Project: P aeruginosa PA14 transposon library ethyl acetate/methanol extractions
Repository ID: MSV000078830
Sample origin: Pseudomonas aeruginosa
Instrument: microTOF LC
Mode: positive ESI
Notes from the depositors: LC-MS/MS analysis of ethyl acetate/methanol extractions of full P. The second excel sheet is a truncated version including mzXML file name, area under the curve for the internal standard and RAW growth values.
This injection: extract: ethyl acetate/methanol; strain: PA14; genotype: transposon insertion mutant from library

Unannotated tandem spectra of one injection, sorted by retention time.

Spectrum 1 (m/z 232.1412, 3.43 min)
103.052 : 8
105.041 : 11
120.044 : 10
130.063 : 10
144.042 : 8
146.053 : 8
147.076 : 14
158.061 : 24
159.069 : 100
160.075 : 15
162.056 : 40
164.062 : 10
172.081 : 28
173.081 : 7
175.065 : 32
186.093 : 58
187.088 : 13
188.071 : 16
189.065 : 10
193.012 : 11
200.107 : 8
230.139 : 9

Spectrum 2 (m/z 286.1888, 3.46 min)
123.122 : 15
142.068 : 16
144.073 : 14
145.054 : 35
151.142 : 14
157.053 : 27
159.070 : 100
171.067 : 30
172.075 : 60
173.099 : 28
174.048 : 28
175.067 : 52
176.067 : 17
183.071 : 49
184.082 : 35
185.090 : 15
186.058 : 36
187.055 : 30
188.072 : 20
189.074 : 30
198.095 : 47
199.099 : 28
201.079 : 30
202.102 : 21
224.112 : 25
226.117 : 14
227.167 : 17
240.133 : 29
243.185 : 16
258.149 : 22
269.181 : 15
270.187 : 63

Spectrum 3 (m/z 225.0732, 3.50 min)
128.050 : 7
152.047 : 12
155.070 : 5
172.060 : 4
179.061 : 100
180.062 : 19
181.079 : 6
183.135 : 10
197.068 : 5
207.052 : 53
208.058 : 12

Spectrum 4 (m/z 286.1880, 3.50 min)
117.060 : 8
130.085 : 9
144.053 : 14
145.046 : 8
146.060 : 17
147.076 : 10
159.069 : 100
160.070 : 10
162.052 : 26
170.059 : 9
172.072 : 15
175.064 : 72
179.104 : 9
184.070 : 7
186.058 : 39
187.098 : 13
188.084 : 6
196.079 : 8
198.092 : 32
199.103 : 12
200.102 : 12
213.087 : 8
216.140 : 8
225.124 : 15
226.130 : 10
227.118 : 9
268.167 : 8
270.188 : 22
271.182 : 7
284.208 : 15

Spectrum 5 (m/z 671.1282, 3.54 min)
138.054 : 3
153.123 : 2
167.080 : 3
168.012 : 5
178.950 : 3
190.041 : 3
192.030 : 3
232.130 : 4
235.072 : 2
246.005 : 26
247.002 : 4
247.093 : 3
247.998 : 6
260.169 : 3
269.075 : 3
303.056 : 3
317.943 : 2
345.149 : 3
347.051 : 100
348.051 : 27
348.174 : 3
349.055 : 4
409.153 : 3
424.074 : 3
503.749 : 3
525.217 : 2

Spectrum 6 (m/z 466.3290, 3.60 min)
76.037 : 10
111.077 : 10
119.082 : 10
139.105 : 11
145.104 : 14
158.079 : 19
159.121 : 24
169.100 : 9
171.117 : 17
183.116 : 34
185.131 : 11
187.150 : 12
195.107 : 14
198.112 : 13
199.146 : 47
209.135 : 31
210.123 : 14
212.135 : 11
213.160 : 22
214.167 : 21
225.167 : 16
227.147 : 32
229.162 : 11
241.184 : 16
253.175 : 9
291.205 : 12
304.195 : 10
319.247 : 15
320.247 : 11
337.250 : 92
338.254 : 13
359.235 : 9
370.235 : 12
394.276 : 10
412.285 : 100
413.281 : 26

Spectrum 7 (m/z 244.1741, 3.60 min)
92.064 : 10
96.871 : 12
110.071 : 14
130.063 : 10
143.064 : 10
146.065 : 15
158.060 : 35
159.069 : 100
160.066 : 11
161.071 : 10
171.075 : 18
172.079 : 65
173.084 : 14
174.056 : 10
175.062 : 78
181.079 : 11
184.077 : 49
185.083 : 10
186.063 : 6
187.063 : 21
200.107 : 13
242.157 : 32

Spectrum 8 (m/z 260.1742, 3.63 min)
120.047 : 3
130.068 : 5
133.053 : 3
134.058 : 2
144.055 : 3
146.062 : 12
147.069 : 22
158.060 : 10
159.069 : 36
160.071 : 7
162.057 : 11
172.077 : 28
173.084 : 4
175.065 : 100
176.067 : 13
182.782 : 2
184.077 : 4
185.079 : 5
186.090 : 20
187.092 : 5
188.072 : 21
189.079 : 8
198.094 : 11
200.107 : 8
202.093 : 3
214.121 : 6
258.152 : 14

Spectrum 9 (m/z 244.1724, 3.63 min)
118.066 : 7
130.085 : 7
145.054 : 10
146.067 : 15
147.067 : 10
158.053 : 4
159.068 : 74
160.067 : 7
172.076 : 30
173.082 : 4
174.057 : 18
175.067 : 21
176.072 : 9
183.075 : 4
184.072 : 26
185.077 : 11
186.054 : 7
187.099 : 4
188.071 : 5
228.138 : 4
242.151 : 19
244.171 : 100

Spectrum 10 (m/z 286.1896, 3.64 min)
112.073 : 17
116.055 : 14
130.063 : 33
140.054 : 14
146.063 : 60
147.077 : 25
158.062 : 17
159.070 : 96
160.074 : 43
162.062 : 22
170.060 : 18
171.067 : 14
172.077 : 16
175.065 : 66
176.072 : 18
180.857 : 21
183.069 : 25
184.076 : 91
185.081 : 43
186.061 : 61
188.076 : 48
189.078 : 18
190.083 : 13
194.076 : 17
198.093 : 100
199.094 : 29
200.071 : 25
201.073 : 14
202.077 : 16
212.102 : 36
226.130 : 18
228.132 : 16
240.133 : 14
254.160 : 20
269.181 : 13
270.190 : 92

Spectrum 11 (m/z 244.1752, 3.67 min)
91.052 : 3
119.075 : 2
130.068 : 3
146.060 : 4
147.064 : 2
154.071 : 9
158.059 : 4
159.070 : 63
160.070 : 11
161.079 : 2
162.060 : 2
172.073 : 10
173.086 : 10
174.056 : 4
175.064 : 5
176.069 : 3
184.076 : 15
185.055 : 4
186.058 : 2
189.092 : 2
198.101 : 2
199.098 : 2
202.077 : 2
205.078 : 2
216.066 : 3
227.109 : 2
228.099 : 2
242.151 : 8
244.172 : 100

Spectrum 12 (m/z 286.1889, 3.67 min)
96.076 : 16
105.028 : 15
134.055 : 14
146.063 : 19
147.071 : 24
154.059 : 10
158.063 : 17
159.069 : 100
160.077 : 24
161.080 : 10
162.055 : 22
163.060 : 13
166.036 : 12
166.159 : 15
172.077 : 42
173.082 : 10
175.069 : 18
176.066 : 12
180.078 : 10
183.072 : 30
184.075 : 32
185.083 : 18
186.061 : 49
187.055 : 16
188.072 : 23
189.074 : 12
197.080 : 12
198.091 : 66
199.095 : 27
211.091 : 12
212.111 : 20
242.142 : 14
244.172 : 11
268.171 : 20
269.149 : 12
270.182 : 69

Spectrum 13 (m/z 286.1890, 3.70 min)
91.052 : 5
116.048 : 7
130.070 : 11
144.046 : 5
146.061 : 9
147.064 : 8
158.060 : 24
159.069 : 48
160.066 : 7
162.054 : 32
168.079 : 6
171.092 : 7
172.075 : 40
173.082 : 15
174.056 : 6
175.061 : 31
182.093 : 6
183.075 : 26
184.077 : 45
185.085 : 13
188.070 : 12
198.091 : 100
199.097 : 15
200.101 : 9
202.091 : 9
211.100 : 5
212.110 : 8
226.121 : 7
227.128 : 10
231.122 : 5
240.135 : 10
244.130 : 5
269.180 : 6
270.188 : 36
271.192 : 10
284.196 : 5

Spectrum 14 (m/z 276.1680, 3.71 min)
104.051 : 8
134.055 : 10
136.083 : 9
147.068 : 21
159.069 : 22
160.064 : 13
163.065 : 6
172.077 : 14
173.090 : 9
175.064 : 53
176.067 : 26
179.044 : 9
188.070 : 33
200.116 : 5
202.093 : 13
214.065 : 6
230.116 : 9
258.153 : 9
259.143 : 6
273.204 : 29
274.182 : 100
276.166 : 21

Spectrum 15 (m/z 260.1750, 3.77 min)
120.047 : 2
130.066 : 5
131.068 : 3
144.046 : 5
145.053 : 2
146.062 : 9
147.069 : 18
158.061 : 15
159.070 : 100
160.073 : 7
162.057 : 28
172.077 : 32
173.083 : 10
174.063 : 4
175.064 : 81
176.068 : 12
184.077 : 4
186.091 : 30
187.101 : 3
188.071 : 16
189.082 : 5
198.094 : 7
199.095 : 2
200.108 : 6
202.089 : 2
214.125 : 7
242.152 : 4
258.157 : 5

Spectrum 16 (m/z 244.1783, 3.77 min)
98.060 : 4
130.068 : 8
145.064 : 4
147.071 : 3
154.063 : 4
158.064 : 3
159.069 : 100
160.072 : 13
161.079 : 3
162.060 : 5
168.078 : 3
172.078 : 37
173.082 : 22
174.064 : 3
175.065 : 20
177.042 : 3
184.080 : 16
185.082 : 17
186.066 : 10
187.098 : 4
188.072 : 4
191.994 : 4
198.092 : 4
200.070 : 3
213.077 : 3
227.041 : 3
240.132 : 3
242.157 : 15

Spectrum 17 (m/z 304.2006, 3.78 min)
146.061 : 10
158.060 : 10
160.070 : 7
162.060 : 16
172.075 : 14
175.066 : 10
176.074 : 5
177.113 : 7
184.076 : 5
185.089 : 9
186.055 : 18
187.063 : 6
188.071 : 5
198.095 : 16
199.081 : 6
201.081 : 13
202.086 : 12
210.092 : 17
211.990 : 6
230.124 : 7
257.204 : 9
284.166 : 15
286.181 : 100
287.178 : 23
302.188 : 6

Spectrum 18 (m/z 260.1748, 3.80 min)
116.053 : 2
120.044 : 3
130.066 : 5
144.044 : 8
146.059 : 7
147.068 : 18
158.061 : 12
159.069 : 100
160.073 : 9
162.056 : 20
172.076 : 33
173.081 : 7
174.057 : 4
175.064 : 75
176.066 : 14
184.075 : 6
186.091 : 38
187.094 : 5
188.073 : 13
189.075 : 3
198.094 : 5
200.106 : 6
202.090 : 2
214.124 : 6
242.156 : 3
258.154 : 2

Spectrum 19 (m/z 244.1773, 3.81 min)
105.048 : 4
128.050 : 3
145.053 : 8
146.061 : 8
147.068 : 5
158.063 : 12
159.069 : 100
160.074 : 19
169.080 : 3
171.008 : 3
172.078 : 25
173.079 : 4
175.063 : 14
184.083 : 15
184.925 : 3
185.080 : 7
186.088 : 14
187.081 : 3
188.058 : 4
198.062 : 4
199.098 : 3
202.104 : 5
214.149 : 6
242.158 : 11

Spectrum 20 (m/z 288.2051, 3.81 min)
118.062 : 4
120.051 : 4
144.048 : 7
145.053 : 5
147.075 : 7
156.079 : 7
158.057 : 11
159.068 : 61
160.073 : 15
161.071 : 6
162.055 : 21
171.103 : 4
172.076 : 60
173.087 : 7
174.054 : 4
175.064 : 26
183.070 : 9
184.077 : 27
185.082 : 11
186.078 : 10
188.070 : 12
196.079 : 5
198.094 : 57
199.103 : 7
200.105 : 5
205.081 : 5
210.091 : 7
212.103 : 11
214.117 : 5
226.118 : 4
240.132 : 4
268.167 : 4
270.186 : 100
271.188 : 13
272.193 : 6
286.181 : 63

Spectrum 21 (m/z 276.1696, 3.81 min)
67.055 : 9
120.079 : 9
128.050 : 9
144.042 : 10
146.065 : 22
147.068 : 14
153.139 : 8
157.084 : 5
159.071 : 10
160.039 : 6
162.057 : 19
172.077 : 7
173.103 : 11
174.056 : 7
175.062 : 48
176.064 : 24
178.056 : 15
185.063 : 7
187.089 : 8
188.069 : 15
189.080 : 9
191.059 : 11
200.061 : 5
202.095 : 11
214.167 : 6
216.098 : 6
229.043 : 9
242.171 : 6
273.205 : 14
274.184 : 100

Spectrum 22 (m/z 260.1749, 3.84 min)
130.065 : 6
133.052 : 3
144.045 : 9
146.062 : 15
147.069 : 18
158.060 : 23
159.069 : 100
160.072 : 18
162.056 : 20
163.058 : 4
172.077 : 39
173.081 : 8
174.064 : 2
175.064 : 93
176.067 : 11
183.066 : 3
184.076 : 6
186.090 : 37
187.096 : 8
188.072 : 19
189.080 : 3
198.091 : 7
200.104 : 4
202.086 : 4
214.123 : 3
242.158 : 3
258.153 : 8

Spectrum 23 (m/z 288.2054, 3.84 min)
103.057 : 2
117.058 : 2
130.067 : 3
146.062 : 15
156.091 : 2
158.065 : 5
159.068 : 53
160.073 : 10
161.076 : 4
162.055 : 6
163.051 : 3
172.078 : 33
173.082 : 2
174.059 : 7
175.064 : 23
176.066 : 5
177.042 : 3
183.068 : 4
184.074 : 25
185.079 : 6
186.083 : 12
187.089 : 3
188.072 : 11
198.096 : 26
199.098 : 13
200.101 : 6
201.105 : 3
202.090 : 3
211.100 : 3
212.111 : 3
226.113 : 4
229.169 : 2
230.105 : 2
270.185 : 100
271.193 : 28
286.181 : 48

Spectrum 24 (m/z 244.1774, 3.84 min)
97.097 : 3
104.051 : 4
105.035 : 3
118.964 : 4
120.044 : 5
130.066 : 5
131.068 : 4
145.052 : 14
146.059 : 10
147.068 : 10
159.068 : 100
160.075 : 10
168.079 : 10
170.068 : 3
172.076 : 17
173.081 : 4
175.063 : 29
176.067 : 3
182.095 : 3
184.083 : 14
185.085 : 4
186.064 : 5
189.074 : 3
196.079 : 3
198.087 : 7
214.111 : 5
235.073 : 3
236.022 : 3
242.156 : 11

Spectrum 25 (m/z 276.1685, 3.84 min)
75.948 : 9
134.048 : 11
146.057 : 12
147.068 : 19
159.072 : 15
160.064 : 9
172.077 : 10
174.063 : 9
175.062 : 100
176.067 : 18
178.047 : 8
188.075 : 18
189.074 : 13
202.086 : 7
204.094 : 6
216.103 : 9
230.119 : 9
231.112 : 9
273.207 : 27
274.180 : 100

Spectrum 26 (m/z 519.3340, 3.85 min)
132.048 : 4
162.060 : 3
175.075 : 3
202.077 : 3
246.145 : 2
250.172 : 4
251.161 : 2
258.153 : 12
260.165 : 100
261.171 : 29
262.170 : 2
280.134 : 2
282.132 : 4
307.026 : 2
351.231 : 4
382.152 : 2
404.217 : 3

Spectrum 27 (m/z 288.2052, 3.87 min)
129.074 : 4
131.064 : 4
144.034 : 5
146.060 : 30
147.068 : 6
155.133 : 5
156.075 : 5
158.062 : 28
159.068 : 71
160.073 : 5
162.058 : 27
164.062 : 5
171.071 : 5
172.075 : 38
174.075 : 5
175.064 : 60
176.069 : 21
183.073 : 17
184.076 : 50
185.083 : 14
186.067 : 17
188.071 : 19
189.070 : 4
197.090 : 5
198.092 : 53
199.097 : 12
200.078 : 12
202.088 : 12
203.120 : 4
214.114 : 4
216.093 : 4
216.768 : 6
228.137 : 6
244.089 : 7
270.184 : 45
286.181 : 100

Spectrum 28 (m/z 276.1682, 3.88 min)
105.067 : 9
130.070 : 6
133.046 : 10
146.058 : 16
147.067 : 20
148.078 : 6
159.065 : 26
160.045 : 7
162.052 : 11
172.077 : 8
173.081 : 15
175.062 : 66
176.073 : 11
177.078 : 10
178.047 : 5
186.027 : 8
188.082 : 19
189.074 : 8
190.074 : 5
191.073 : 6
202.080 : 14
203.090 : 7
226.110 : 5
230.115 : 7
242.152 : 7
273.213 : 29
274.185 : 100

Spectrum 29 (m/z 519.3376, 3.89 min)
145.053 : 2
159.072 : 3
175.049 : 3
212.027 : 2
245.176 : 2
252.263 : 4
258.150 : 22
259.150 : 7
260.166 : 100
261.166 : 14
262.184 : 3
271.181 : 2
272.169 : 2
412.033 : 3
446.009 : 4

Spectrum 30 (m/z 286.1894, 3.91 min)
129.069 : 14
144.048 : 16
146.063 : 40
156.079 : 10
157.082 : 9
158.055 : 14
159.068 : 56
160.073 : 10
162.058 : 22
168.082 : 9
170.054 : 9
172.075 : 29
174.055 : 39
175.065 : 100
176.073 : 9
183.070 : 23
184.076 : 55
185.083 : 23
186.065 : 19
188.072 : 27
189.074 : 22
197.084 : 8
198.094 : 81
199.093 : 8
200.079 : 13
202.092 : 28
211.091 : 12
212.105 : 20
214.110 : 15
226.118 : 19
228.137 : 9
240.146 : 9
254.145 : 11
268.163 : 12
270.186 : 17
284.191 : 15

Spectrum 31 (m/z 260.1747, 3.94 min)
130.064 : 4
146.061 : 16
147.069 : 20
148.073 : 4
158.061 : 11
159.069 : 39
160.072 : 5
162.057 : 9
172.077 : 12
173.082 : 4
174.057 : 4
175.064 : 100
176.067 : 12
184.079 : 2
186.091 : 12
187.089 : 2
188.070 : 15
189.077 : 6
214.124 : 2
258.156 : 4

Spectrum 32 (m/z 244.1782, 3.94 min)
130.067 : 3
158.059 : 3
159.069 : 100
160.073 : 18
172.076 : 46
173.083 : 7
175.062 : 2
184.075 : 9
185.080 : 5
186.067 : 5
242.156 : 7

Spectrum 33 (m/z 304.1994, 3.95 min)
103.052 : 5
107.076 : 7
117.046 : 6
132.048 : 8
134.062 : 5
144.040 : 5
146.061 : 5
156.047 : 3
158.059 : 5
159.068 : 30
160.078 : 12
168.079 : 3
172.077 : 12
173.073 : 5
175.063 : 9
176.071 : 23
183.075 : 5
184.078 : 18
185.081 : 9
188.076 : 6
198.087 : 14
200.071 : 6
201.082 : 4
202.082 : 6
212.109 : 16
216.071 : 6
226.127 : 7
227.128 : 4
240.137 : 4
254.160 : 4
269.170 : 5
284.170 : 5
286.182 : 100
287.181 : 16
288.186 : 4
302.184 : 4

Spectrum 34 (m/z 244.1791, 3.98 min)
120.046 : 2
130.066 : 6
145.053 : 3
159.069 : 100
160.073 : 8
172.076 : 25
173.083 : 10
175.059 : 4
184.083 : 3
186.091 : 2

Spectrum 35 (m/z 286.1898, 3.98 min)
104.051 : 6
116.048 : 6
120.037 : 6
130.063 : 10
133.053 : 6
146.059 : 21
147.057 : 6
158.061 : 28
159.067 : 100
160.076 : 22
162.057 : 45
172.077 : 33
174.055 : 6
175.065 : 90
176.070 : 13
177.042 : 6
183.070 : 14
184.076 : 37
185.088 : 12
186.060 : 59
187.060 : 6
188.073 : 29
189.087 : 6
197.084 : 9
198.094 : 27
199.097 : 7
200.086 : 7
202.088 : 22
212.108 : 20
214.117 : 16
226.126 : 9
240.135 : 6
244.126 : 7
269.170 : 6
270.187 : 12
284.202 : 14

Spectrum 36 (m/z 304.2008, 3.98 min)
123.122 : 3
130.063 : 4
144.042 : 7
146.066 : 11
147.056 : 4
152.950 : 4
158.064 : 11
159.069 : 31
160.074 : 9
162.049 : 4
171.065 : 4
172.080 : 5
173.076 : 3
175.062 : 12
176.071 : 28
182.067 : 3
183.075 : 4
184.077 : 13
185.081 : 7
186.059 : 12
188.070 : 11
196.087 : 3
198.089 : 18
199.092 : 7
200.096 : 5
212.111 : 4
218.084 : 3
226.126 : 6
227.095 : 4
240.142 : 5
256.165 : 3
284.167 : 9
286.181 : 100
287.185 : 14
288.186 : 4
302.184 : 5

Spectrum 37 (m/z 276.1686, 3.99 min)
105.067 : 4
116.055 : 4
130.070 : 5
132.043 : 7
133.046 : 7
144.042 : 11
146.061 : 17
147.072 : 16
158.063 : 6
160.069 : 12
161.079 : 12
162.057 : 14
172.085 : 5
173.081 : 5
174.047 : 8
175.063 : 100
176.066 : 18
178.049 : 16
184.068 : 4
186.074 : 4
188.073 : 13
189.078 : 15
201.045 : 4
202.081 : 11
203.090 : 9
205.105 : 4
207.008 : 4
216.112 : 5
242.171 : 4
243.154 : 4
253.093 : 5
258.138 : 5
272.200 : 3
273.198 : 16
274.020 : 5
274.183 : 92

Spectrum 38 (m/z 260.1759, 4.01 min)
130.066 : 5
133.052 : 2
144.045 : 7
146.060 : 12
147.068 : 14
158.062 : 20
159.069 : 100
160.071 : 12
162.056 : 20
163.058 : 2
172.076 : 34
173.081 : 7
175.064 : 79
176.068 : 13
184.077 : 2
186.092 : 36
187.096 : 5
188.072 : 13
189.074 : 4
200.109 : 6
202.088 : 2
214.125 : 4
242.154 : 3

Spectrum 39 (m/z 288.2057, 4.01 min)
91.046 : 4
116.050 : 7
130.067 : 10
146.057 : 13
156.084 : 6
158.060 : 23
159.068 : 59
160.074 : 10
162.055 : 24
168.087 : 5
171.066 : 6
172.078 : 17
173.075 : 9
174.059 : 7
175.063 : 44
176.069 : 9
183.070 : 8
184.071 : 14
185.076 : 8
186.062 : 10
187.103 : 10
188.068 : 31
196.078 : 4
198.092 : 64
199.095 : 12
200.079 : 5
202.089 : 5
212.103 : 10
216.102 : 5
226.124 : 8
227.127 : 7
240.134 : 5
241.137 : 5
242.141 : 6
255.152 : 6
286.180 : 100

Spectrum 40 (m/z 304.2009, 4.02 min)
113.882 : 2
146.057 : 5
147.067 : 4
156.039 : 2
157.076 : 2
158.066 : 4
159.068 : 9
160.082 : 3
161.808 : 2
162.060 : 2
163.059 : 3
165.100 : 2
168.078 : 2
169.121 : 2
174.055 : 10
175.062 : 18
176.067 : 12
183.069 : 3
184.073 : 9
186.054 : 3
187.054 : 2
188.071 : 4
198.091 : 9
202.086 : 4
212.108 : 3
214.089 : 4
216.060 : 2
218.074 : 2
230.115 : 2
259.152 : 2
268.169 : 4
286.183 : 100
287.185 : 17
288.191 : 3
302.181 : 6
304.197 : 6
